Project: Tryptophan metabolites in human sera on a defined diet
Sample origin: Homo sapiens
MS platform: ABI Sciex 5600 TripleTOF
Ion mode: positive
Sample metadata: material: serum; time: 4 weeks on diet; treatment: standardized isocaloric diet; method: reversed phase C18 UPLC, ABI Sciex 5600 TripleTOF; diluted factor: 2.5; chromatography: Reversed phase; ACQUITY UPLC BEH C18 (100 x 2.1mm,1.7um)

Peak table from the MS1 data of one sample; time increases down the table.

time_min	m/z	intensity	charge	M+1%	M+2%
10.47	244.216	5.3e3	-	-	-
10.47	359.276	1.7e3	-	-	-
10.47	151.089	1.1e3	-	-	-
10.47	247.159	1.1e3	-	-	-
10.47	265.171	1.0e3	-	-	-
10.50	112.965	9.3e2	-	-	-
10.50	383.213	6.4e2	-	-	-
10.54	387.245	1.8e3	1	23	-
10.62	355.249	3.2e3	-	-	-
10.62	315.252	1.9e3	-	-	-
10.66	352.285	7.4e2	1	32	-
10.70	427.243	4.4e3	1	20	5
10.70	341.230	2.6e3	-	-	-
10.70	369.232	1.6e3	-	-	-
10.70	413.262	6.0e2	-	-	-
10.77	383.211	1.6e3	-	-	-
10.77	229.166	9.5e2	-	-	-
10.81	257.201	1.9e5	1	21	-
10.81	297.199	1.8e5	-	-	-
10.81	275.214	1.2e5	1	20	-
10.81	171.118	1.2e4	-	-	-
10.81	299.205	5.8e3	-	-	-
10.81	320.278	5.6e3	1	16	-
10.81	239.189	5.4e3	1	14	-
10.81	313.174	5.1e3	-	-	-
10.81	328.133	4.4e3	-	-	-
10.81	125.106	2.4e3	-	-	-
10.81	319.183	2.4e3	-	-	-
10.81	221.175	1.2e3	-	-	-
10.81	369.166	8.1e2	-	-	-
10.81	97.108	7.2e2	-	-	-
10.89	315.169	4.5e3	1	21	-
10.89	301.233	8.4e2	1	25	-
10.93	181.104	1.1e3	-	-	-
10.96	246.178	2.7e3	1	25	-
11.00	215.149	1.0e3	-	-	-
11.00	345.262	8.1e2	-	-	-
11.04	297.199	2.0e4	1	17	-
11.04	257.202	1.8e4	1	18	3
11.04	415.281	2.8e3	-	-	-
11.04	328.133	1.3e3	-	-	-
11.04	433.292	1.1e3	-	-	-
11.04	456.282	8.6e2	-	-	-
11.04	313.174	7.4e2	-	-	-
11.08	96.968	1.3e3	1	13	30
11.08	158.976	1.1e3	-	-	-
11.08	199.153	9.2e2	-	-	-
11.08	315.214	7.9e2	-	-	-
11.12	324.213	1.6e3	-	-	-
11.12	122.106	6.9e2	-	-	-
11.12	383.249	6.5e2	-	-	-
11.12	296.290	6.4e2	-	-	-
11.16	283.181	1.0e3	-	-	-
11.19	240.220	6.1e2	-	-	-
11.35	239.149	6.3e2	-	-	-
11.39	310.271	1.3e3	-	-	-
11.39	389.295	8.0e2	-	-	-
11.39	343.248	6.9e2	-	-	-
11.39	367.337	6.5e2	1	36	-
11.46	433.329	7.1e2	-	-	-
11.50	311.180	2.5e3	-	-	-
11.50	441.257	1.5e3	-	-	-
11.54	441.260	3.7e3	1	30	5
11.54	485.292	1.8e3	1	35	-
11.54	401.262	1.3e3	1	27	-
11.58	369.266	4.0e3	-	-	-
11.58	240.221	2.4e3	-	-	-
11.58	357.321	1.2e3	-	-	-
11.65	158.168	1.6e3	-	-	-
11.69	250.204	7.5e3	1	27	-
11.69	228.219	6.6e3	1	14	-
11.69	211.190	2.1e3	-	-	-
11.69	310.271	1.8e3	-	-	-
11.69	273.250	1.7e3	-	-	-
11.69	193.177	1.5e3	-	-	-
11.69	268.216	1.5e3	-	-	-
11.69	175.165	1.0e3	-	-	-
11.69	441.293	8.3e2	-	-	-
11.73	355.248	1.8e4	1	34	-
11.73	229.167	6.8e3	-	-	-
11.73	251.151	1.5e3	-	-	-
11.73	343.249	6.5e2	-	-	-
11.77	315.251	1.0e4	-	-	-
11.77	397.228	2.3e3	-	-	-
11.77	383.246	1.7e3	1	31	-
11.77	257.200	1.6e3	1	23	-
11.77	335.217	7.9e2	-	-	-
11.77	130.977	7.0e2	-	-	-
11.81	369.229	1.6e3	-	-	-
11.81	469.294	7.9e2	1	27	-
11.81	295.183	6.1e2	-	-	-
11.88	311.216	4.6e4	-	-	-
11.88	145.135	1.8e3	-	-	-
11.88	185.135	1.3e3	-	-	-
12.00	336.287	2.8e3	-	-	-
12.00	277.170	2.5e3	-	-	-
12.00	255.185	2.5e3	1	16	-
12.00	415.280	1.8e3	1	28	-
12.00	251.151	1.2e3	-	-	-
12.00	299.172	1.0e3	-	-	-
12.00	211.154	1.0e3	-	-	-
12.04	455.277	4.2e3	1	25	-
12.04	296.290	8.4e2	-	-	-
12.08	358.335	1.1e3	-	-	-
12.08	338.232	8.5e2	-	-	-
12.11	311.217	3.5e3	-	-	-
12.11	271.219	2.9e3	-	-	-
12.11	481.296	6.5e2	-	-	-
12.15	257.202	4.1e3	1	18	-
12.15	309.165	1.5e3	-	-	-
12.15	441.298	1.1e3	-	-	-
12.15	221.175	1.0e3	-	-	-
12.15	275.214	9.6e2	-	-	-
12.15	323.218	8.4e2	-	-	-
12.15	279.186	7.1e2	-	-	-
12.15	261.173	6.5e2	-	-	-
12.15	325.197	6.4e2	-	-	-
12.15	239.188	6.1e2	-	-	-
12.23	443.314	2.3e4	1	27	-
12.23	483.312	1.8e4	-	-	-
12.23	461.327	8.1e3	-	-	-
12.23	245.103	2.7e3	-	-	-
12.23	149.036	9.2e2	-	-	-
12.23	359.279	8.8e2	-	-	-
12.27	389.320	1.3e3	-	-	-
12.31	403.311	1.3e3	1	23	-
12.31	418.301	7.0e2	-	-	-
12.34	254.238	3.8e3	-	-	-
12.34	397.264	2.3e3	1	14	-
12.34	357.266	1.6e3	-	-	-
12.34	350.291	1.3e3	-	-	-
12.34	375.278	6.4e2	-	-	-
12.34	335.162	6.1e2	1	21	-
12.38	447.342	1.3e3	-	-	-
12.38	352.285	8.6e2	-	-	-
12.38	437.265	6.0e2	-	-	-
12.42	229.166	7.8e3	-	-	-
12.42	334.272	2.9e3	-	-	-
12.42	255.237	2.1e3	1	22	-
12.42	251.151	2.1e3	-	-	-
12.42	294.274	1.5e3	-	-	-
12.42	350.269	7.6e2	-	-	-
12.42	312.287	7.2e2	-	-	-
12.46	403.277	5.8e3	-	-	-
12.46	369.266	5.6e3	-	-	-
12.46	329.268	2.3e3	-	-	-
12.46	373.316	1.7e3	-	-	-
12.46	253.168	1.3e3	1	13	-
12.46	213.169	6.1e2	-	-	-
12.54	325.234	1.2e4	1	19	-
12.54	429.297	1.1e4	1	23	-
12.54	469.294	1.0e4	1	23	5
12.54	285.236	8.0e3	-	-	-
12.54	372.353	3.5e3	-	-	-
12.54	242.236	2.8e3	1	18	-
12.54	264.221	2.6e3	-	-	-
12.54	457.332	1.2e3	-	-	-
12.54	497.329	7.1e2	-	-	-
12.61	60.048	1.5e3	-	-	-
12.61	68.016	1.2e3	-	-	-
12.61	276.222	1.0e3	-	-	-
12.61	281.203	7.4e2	-	-	-
12.61	370.299	6.2e2	-	-	-
12.65	277.207	6.7e2	-	-	-
12.69	339.215	2.1e4	-	-	-
12.69	54.012	1.5e4	-	-	-
12.69	257.201	3.3e3	-	-	-
12.69	336.287	1.4e3	-	-	-
12.69	327.044	1.3e3	-	-	-
12.69	314.303	9.1e2	1	22	-
12.69	425.308	7.5e2	-	-	-
12.73	358.319	1.6e3	-	-	-
12.73	414.346	1.2e3	-	-	-
12.73	487.345	9.0e2	-	-	-
12.77	439.280	1.9e4	-	-	-
12.77	378.284	1.3e4	1	21	-
12.77	483.311	8.5e3	1	24	-
12.77	229.167	8.4e3	-	-	-
12.77	443.314	7.8e3	1	26	-
12.77	417.295	7.5e3	-	-	-
12.77	251.154	6.2e3	-	-	-
12.77	209.138	4.4e3	-	-	-
12.77	311.217	3.8e3	1	17	-
12.77	411.282	2.2e3	1	31	-
12.77	478.353	9.1e2	1	35	-
12.77	262.280	8.9e2	-	-	-
12.77	401.291	7.6e2	-	-	-
12.77	271.218	6.6e2	-	-	-
12.80	286.174	2.1e3	1	24	-
12.80	184.091	1.1e3	-	-	-
12.80	308.159	8.1e2	-	-	-
12.84	342.316	8.2e3	2	47	-
12.84	268.255	8.8e2	-	-	-
12.92	417.330	3.0e3	1	20	-
12.92	373.298	1.2e3	-	-	-
12.92	351.322	7.9e2	-	-	-
13.00	296.291	1.0e3	-	-	-
13.00	239.187	9.7e2	-	-	-
13.00	329.265	8.5e2	-	-	-
13.03	497.329	1.6e4	1	30	-
